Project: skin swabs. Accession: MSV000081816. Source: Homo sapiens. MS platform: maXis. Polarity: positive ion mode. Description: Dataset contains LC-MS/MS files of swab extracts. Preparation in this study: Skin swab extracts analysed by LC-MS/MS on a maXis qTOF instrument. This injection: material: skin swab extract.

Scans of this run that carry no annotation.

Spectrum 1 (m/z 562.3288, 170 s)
>50%: [560.323 544.323 519.312 517.290 467.688 391.176 380.180 359.183 326.131 301.208 289.198 198.126 197.109 192.035 147.098 134.088 133.083 120.082]
15-50%: [529.931 341.170 325.155 307.197]

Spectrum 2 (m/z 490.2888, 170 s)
>50%: [409.223 305.101 191.074 189.093 147.046]
15-50%: [488.267 471.229 443.240 441.125 422.062 411.223 410.235 367.178 301.114 280.131 260.083 253.100 243.132 238.117 222.087 212.134 145.041]

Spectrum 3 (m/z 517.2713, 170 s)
>50%: [279.136 133.086]
15-50%: [513.818 503.300 502.313 501.010 461.747 429.241 424.926 366.704 365.183 311.134 282.068 277.070 277.047 265.168 258.105 219.117 191.093 185.168 169.098 103.037]

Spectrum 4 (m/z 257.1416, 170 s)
>50%: [129.064 111.082]
15-50%: [257.144]
4-15%: [240.117 166.082 147.076 130.065 102.072 101.068 95.084 83.058]
<4%: [240.151 239.135 238.137 233.115 194.084 193.083 193.045 174.138 130.046 129.114 111.106]

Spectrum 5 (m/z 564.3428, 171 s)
>50%: [547.333 133.086]
15-50%: [548.333 177.112]
4-15%: [562.348 549.343 547.271 517.277 336.192 265.162 221.138 134.083 89.061]
<4%: [561.312 551.696 545.318 464.064 371.231 279.123 253.121 148.059 133.121]

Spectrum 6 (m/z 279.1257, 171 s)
>50%: [277.211 277.180 250.105 218.104 201.122 167.062 152.038 149.028 115.088 112.072]
15-50%: [169.052]

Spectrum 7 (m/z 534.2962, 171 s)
>50%: [517.277 279.132]
15-50%: [532.298 518.297 514.308 502.990 453.247 452.265 446.167 432.276 398.210 390.466 381.142 371.218 298.219 294.195 262.104 235.118 197.101 176.079 133.089 87.045]

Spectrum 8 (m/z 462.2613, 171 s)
>50%: [409.228]
15-50%: [459.285 443.250 432.216 421.684 404.767 340.665 334.201 329.172 325.068 297.168 295.173 257.128 249.148 246.170 244.085 229.151 228.158 214.127 192.093 171.113 166.908]

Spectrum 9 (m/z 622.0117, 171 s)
>50%: [620.398 619.403 619.365 393.982 226.918]
15-50%: [618.359 558.025 539.994 478.960 469.290 411.995 409.117 365.072 322.189 292.919 292.176 274.929 225.936 204.127 171.109 169.060 133.090]

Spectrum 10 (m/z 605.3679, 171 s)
>50%: [588.357]
15-50%: [589.359 350.218 306.187 262.166]
4-15%: [602.359 590.361 551.190 482.293 439.268 438.262 410.243 395.241 394.252 393.184 390.182 381.193 351.225 308.210 307.193 218.139 217.104]

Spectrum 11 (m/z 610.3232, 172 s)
>50%: [607.382 467.506 372.672 370.230 305.157 294.939]
15-50%: [592.402 563.784 519.672 456.221 449.332 383.228 368.937 338.849 307.198 291.154 261.134 224.053 196.128 191.087 185.159 134.091]

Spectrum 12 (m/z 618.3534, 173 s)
>50%: [380.227 336.201]
15-50%: [590.368 558.037 548.266 540.010 513.693 468.288 465.019 438.267 436.068 424.258 381.226 362.990 309.947 297.154 296.980 292.175 248.145 242.154 204.120 114.090]

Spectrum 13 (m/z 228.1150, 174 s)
>50%: [183.114 90.975]

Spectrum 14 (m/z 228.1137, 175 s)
>50%: [181.954 150.136 145.929 140.062 123.115 103.039 98.018]

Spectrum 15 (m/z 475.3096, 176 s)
>50%: [468.749 449.204 438.467 429.208 416.216 379.181 376.066 375.122 343.075 342.204 322.035 321.132 290.042 289.170 289.101 279.157 247.061 235.057 222.053 206.137 199.185 195.062]

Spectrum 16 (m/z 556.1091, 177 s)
>50%: [347.084 183.033]
15-50%: [554.132 553.219 552.305 497.252 469.780 448.218 388.109 366.098 364.228 348.088 320.209 315.168 267.108 251.035 245.089 209.045 199.060 197.163 189.106 183.157]

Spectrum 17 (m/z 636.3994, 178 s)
>50%: [591.364]
15-50%: [574.278 529.670 352.228 227.095 173.096 133.085 89.059]
4-15%: [633.357 621.421 621.311 592.350 525.025 486.304 477.098 467.129 371.229 296.028 254.051 250.070 213.118 203.106]

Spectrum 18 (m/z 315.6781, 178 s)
>50%: [267.164 237.126 166.978 133.085 131.065]
15-50%: [307.680 297.135 295.081 285.176 268.169 267.900 189.041 174.073 159.074 149.060]
4-15%: [288.189 269.139]

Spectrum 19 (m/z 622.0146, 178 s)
>50%: [605.339 177.114 103.038]
15-50%: [618.630 606.336 562.295 477.988 457.980 382.255 353.218 349.168 289.940 267.943 221.139 133.082]
4-15%: [604.398 544.335 542.133 483.135 397.034 354.226 191.102]

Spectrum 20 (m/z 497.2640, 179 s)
>50%: [147.047]
15-50%: [235.099 191.074 189.100 103.018]
4-15%: [495.273 350.116 348.208 327.147 324.156 284.199 236.097 233.114 199.127 193.076 192.081 191.105 165.060 145.066 134.044 117.093 101.042]

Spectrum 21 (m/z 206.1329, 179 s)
>50%: [188.128 170.117 102.053]
15-50%: [160.993 131.045 105.070 83.049]

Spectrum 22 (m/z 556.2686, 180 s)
>50%: [537.278 462.189]
15-50%: [554.318 554.282 553.337 538.257 500.276 480.206 476.785 476.139 448.247 428.225 417.286 410.927 375.181 318.020 302.950 286.077 251.973 189.099 185.129 168.039]

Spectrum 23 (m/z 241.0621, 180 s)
>50%: [220.029 183.054 178.967 159.066]

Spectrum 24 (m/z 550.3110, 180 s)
>50%: [497.278 191.072 147.046]
15-50%: [499.283 498.291 235.098 189.094 145.068]
4-15%: [543.222 522.631 490.754 490.029 456.236 424.468 277.155 201.085 192.084 177.124 165.053 158.090 151.110 148.052]

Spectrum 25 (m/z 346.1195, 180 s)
>50%: [165.053]
15-50%: [182.082]
4-15%: [312.237 307.195 263.023 193.126 183.088]
<4%: [315.106 314.177 312.127 309.109 306.191 303.157 301.180 299.146 297.084 269.172 182.126 181.088 166.056 160.987 140.071]

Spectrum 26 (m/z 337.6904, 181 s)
>50%: [329.186 177.108 133.086 89.059]
15-50%: [331.184 319.197 319.167 313.169 306.201 303.156 298.167 277.154 254.149 241.116 224.926 218.096 217.079 210.117 189.045 188.102 146.100 121.099]

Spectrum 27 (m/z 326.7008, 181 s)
>50%: [133.085]
15-50%: [318.693 318.199 296.177 265.174 221.136 219.121 209.127 199.127 177.116 155.100 102.066 90.062 89.060]
4-15%: [309.223 267.151 267.023 190.121 134.091 131.068 123.116 89.081]

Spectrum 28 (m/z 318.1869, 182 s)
>50%: [177.115 133.087 89.061]
15-50%: [295.085 265.158 262.029 251.169 196.953 193.054 173.061 131.090 105.033]
4-15%: [294.922 289.107 281.149 247.233 243.096 151.100 89.081]
<4%: [243.294]

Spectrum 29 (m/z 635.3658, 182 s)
>50%: [459.270 441.267 309.191 285.133 265.172 177.107 133.080]
15-50%: [632.828 602.178 554.032 529.327 485.316 461.209 353.214 326.067 321.132 272.094 250.948 185.084 133.099 103.040 89.061]

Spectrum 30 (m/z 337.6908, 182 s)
>50%: [329.176 188.106 133.084 89.061]
15-50%: [331.165 315.149 311.864 301.153 298.938 284.181 239.141 238.980 232.132 217.105 189.044 178.133 177.112 173.091 140.067 132.098 124.073 122.068]

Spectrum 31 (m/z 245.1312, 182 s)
>50%: [243.295 226.088 190.124 189.120 125.094 83.023]
15-50%: [227.131 226.008 216.996]

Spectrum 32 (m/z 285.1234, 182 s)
>50%: [266.138 265.101 263.162 247.033 229.119 225.021 197.186 159.076 106.070 103.089]
15-50%: [270.164 111.118]
4-15%: [267.180]

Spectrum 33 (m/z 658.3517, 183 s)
>50%: [656.350 655.962 655.421 637.277 599.302 555.286 504.739 435.122 396.207 274.091 230.116 183.082 178.115]
15-50%: [538.262 534.237 419.974 415.027 258.089 212.044 211.102 186.072 167.109]

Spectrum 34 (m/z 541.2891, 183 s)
>50%: [191.075 147.047]
15-50%: [539.305 148.046 145.068 103.021]
4-15%: [539.541 538.532 532.544 499.267 447.766 236.103 235.100 192.141 192.074 190.096 189.093 166.065 149.046 145.031 133.088 77.027]

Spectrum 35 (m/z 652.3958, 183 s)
>50%: [652.405]
15-50%: [650.585 650.362 649.376 597.283 590.804 519.970 473.237 433.488 400.179 399.242 380.156 375.204 329.667 312.158 294.165 265.127 228.112 177.115 164.097 133.084 103.037]

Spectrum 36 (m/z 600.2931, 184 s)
>50%: [581.295]
15-50%: [582.317 544.326 417.252 371.944 327.138 207.132]
4-15%: [583.309 564.158 539.244 505.079 359.247 228.071 218.113 184.066 131.064]

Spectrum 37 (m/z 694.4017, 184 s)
>50%: [690.829 679.426 675.391 592.208 445.250 417.132 244.137 241.086 193.052 177.111 134.072 133.080]
15-50%: [635.275 465.222 408.151 311.219 297.069 280.959 280.164 219.120 155.110 121.063]

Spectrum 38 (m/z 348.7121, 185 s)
>50%: [177.111 133.086 89.060]
15-50%: [340.705 340.210 309.193 265.161 243.169 199.133 155.105 90.065]
4-15%: [331.203 273.124 254.137 219.124 212.053 195.124 188.102 178.121 147.061 113.059 107.054]

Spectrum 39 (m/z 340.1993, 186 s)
>50%: [177.115 133.088 89.060]
15-50%: [338.192 333.655 303.178 265.158 239.148 227.055 178.119 171.119 169.197 163.110 155.098 131.069 80.056]
4-15%: [295.199 267.174 241.143 228.112 223.154 177.089]

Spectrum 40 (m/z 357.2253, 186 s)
>50%: [340.211 133.085]
15-50%: [351.222 348.722 221.136 178.115 177.108 89.056]
4-15%: [357.221 355.315 340.713 322.060 315.165 309.190 293.139 283.176 265.169 233.084 230.937 191.097 177.145 104.079]

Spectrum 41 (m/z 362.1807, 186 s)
>50%: [356.223 344.239 291.186 251.192 230.139 229.098 221.138 191.093 182.055 178.117 175.155 133.085]
15-50%: [332.187 328.140 326.260 324.203 271.066 263.066 250.152 247.138 231.142 170.095]

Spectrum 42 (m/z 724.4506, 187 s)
>50%: [718.825 701.012 686.385 665.688 569.323 534.263 517.037 514.966 478.197 469.228 355.204 337.198 277.135 269.138 265.119 254.826 239.149 231.082 214.115 207.146 183.029 101.070]

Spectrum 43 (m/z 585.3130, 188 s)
>50%: [147.046]
15-50%: [583.329 235.098 191.074 145.068]
4-15%: [582.340 529.793 529.522 366.185 279.129 277.147 237.108 211.077 192.084 189.096 165.060 161.117 155.102 148.045 131.070 103.021 89.058]

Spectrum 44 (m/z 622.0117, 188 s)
>50%: [618.979 564.542 540.023 493.994 421.215 395.016 371.972 311.950 290.934 289.946 251.923 243.036 229.925 220.102 193.061 191.089 106.051]
15-50%: [477.993 432.185 277.125 227.964 147.047]

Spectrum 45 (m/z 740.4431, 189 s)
>50%: [723.439 133.085 89.059]
15-50%: [724.430 177.110]
4-15%: [738.451 725.438 695.992 669.194 622.832 401.193 353.219 309.205 286.939 265.166 251.151 240.156 221.138 134.090 131.063 113.066 99.050]

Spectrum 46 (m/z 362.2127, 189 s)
>50%: [133.086 89.060]
15-50%: [193.050 177.112]
4-15%: [353.213 327.194 324.222 265.161 228.125 221.140 194.053 193.090 179.119 170.054 159.122 155.097 155.078 149.026 130.084 108.081 90.061 87.042]

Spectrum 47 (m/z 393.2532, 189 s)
>50%: [133.089 130.091]
15-50%: [391.224 391.200 384.746 377.186 375.219 368.996 351.199 338.238 328.167 325.094 314.124 301.108 279.171 251.063 177.115 160.062 144.078 109.099 89.057 86.097]

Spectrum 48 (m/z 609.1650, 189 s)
>50%: [301.070]
15-50%: [463.121 302.075]
4-15%: [606.313 538.133 465.131 464.126 388.139 380.009 325.130 286.041 269.142 258.052]
<4%: [607.400 606.128 587.301 554.323 546.329 496.310 177.102 166.087 158.090]

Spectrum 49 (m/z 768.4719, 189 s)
>50%: [766.737 765.385 757.325 742.653 730.250 724.436 723.853 686.357 679.411 632.135 449.067 407.140 396.186 344.151 305.203 288.206 274.125 119.046]
15-50%: [641.196 631.120 404.754 349.135]

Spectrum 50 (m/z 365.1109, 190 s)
>50%: [345.147 243.141 155.122 89.057]
15-50%: [363.139 347.206 342.079 340.790 319.212 305.128 301.179 291.154 261.149 217.109 200.112 177.110 133.084 133.027 121.082 107.073 100.078 99.117]

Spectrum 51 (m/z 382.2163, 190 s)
>50%: [373.216 133.085 89.058]
15-50%: [380.122 373.729 367.282 340.212 306.203 303.138 256.126 254.142 243.155 222.115 217.106 209.119 188.101 178.113 177.114 175.100 165.059 144.077 134.090]

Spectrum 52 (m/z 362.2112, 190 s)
>50%: [326.228 324.209 265.162 177.111 133.088 89.061]
15-50%: [320.204 317.113 294.178 286.041 271.179 263.210 235.110 233.194 221.138 175.149 168.108 135.128 134.086 129.100 120.081 103.037]

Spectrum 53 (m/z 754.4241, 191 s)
>50%: [752.423 709.353 664.395 524.277 476.342 348.161 323.171 253.989 180.028 177.113 139.075 133.086 89.061]
15-50%: [751.409 739.415 737.425 600.026 514.349 438.137 164.097 163.095 103.044]

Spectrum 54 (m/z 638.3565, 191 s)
>50%: [592.358 546.931 540.932 525.587 510.896 443.029 409.735 406.232 384.062 335.118 329.139 326.232 259.123 228.135 223.119 193.070 191.071 163.160 91.052 87.043]
15-50%: [323.149 310.103]

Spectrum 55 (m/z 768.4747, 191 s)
>50%: [766.022 687.177 684.710 657.100 654.847 576.096 575.058 562.944 515.055 430.310 421.204 397.249 368.986 354.074 343.188 300.829 244.101 242.157 228.123 184.075 183.111 133.085]

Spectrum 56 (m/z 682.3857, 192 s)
>50%: [629.358 147.048]
15-50%: [630.354 191.074 145.067]
4-15%: [631.377 588.309 587.307 279.123 277.144 236.105 235.101 192.072 190.095 189.089 149.046 148.048 146.064 103.020]
<4%: [323.159 233.122 159.100]

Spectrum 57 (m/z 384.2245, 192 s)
>50%: [177.110 133.086 89.060]
15-50%: [221.137 155.099]
4-15%: [265.166 259.134 243.163 222.139 199.128 195.125 181.104 175.101 161.122 151.098 144.070 134.085 131.071 130.085 113.058 103.036 90.064]

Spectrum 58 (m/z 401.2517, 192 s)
>50%: [133.085]
15-50%: [395.727 395.225 392.752 384.738 384.237 221.139 177.110 89.059]
4-15%: [393.248 383.260 362.225 309.190 265.164 262.126 261.129 243.151 210.116 199.127 195.123 131.073 115.078]

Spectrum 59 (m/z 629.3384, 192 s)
>50%: [627.366 191.072 147.048 145.072]
15-50%: [627.233 593.350 567.263 518.520 460.975 458.909 403.140 299.086 289.187 259.141 255.112 235.105 192.077 190.098 161.114 146.068 145.055 103.025]

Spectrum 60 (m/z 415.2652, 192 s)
>50%: [133.088]
15-50%: [413.240 398.201 394.241 380.179 369.255 293.167 279.153 243.124 222.145 221.137 182.121 163.068 153.071 144.083 131.068 117.091 86.094]
4-15%: [399.177 383.133 223.147 173.065]

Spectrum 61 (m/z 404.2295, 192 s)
>50%: [395.228 177.111 133.085 89.059]
15-50%: [396.221 393.749 369.119 342.205 340.711 287.152 283.168 276.159 254.139 232.128 221.137 217.103 217.022 188.107 178.113 159.112 145.076 133.129]

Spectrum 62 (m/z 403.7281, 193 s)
>50%: [395.724 89.059]
15-50%: [402.160 386.188 385.235 381.205 363.210 322.049 314.669 312.220 297.110 276.146 254.150 252.167 221.147 193.054 188.099 166.084 134.092 133.084 130.093 103.039]

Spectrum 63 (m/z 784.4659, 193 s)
>50%: [781.438 768.472 759.653 554.093 538.312 469.185 349.168 221.137 220.126 175.097 161.122 133.084]
15-50%: [776.098 584.228 493.920 458.784 355.227 353.217 321.005 313.276 132.102 117.080]
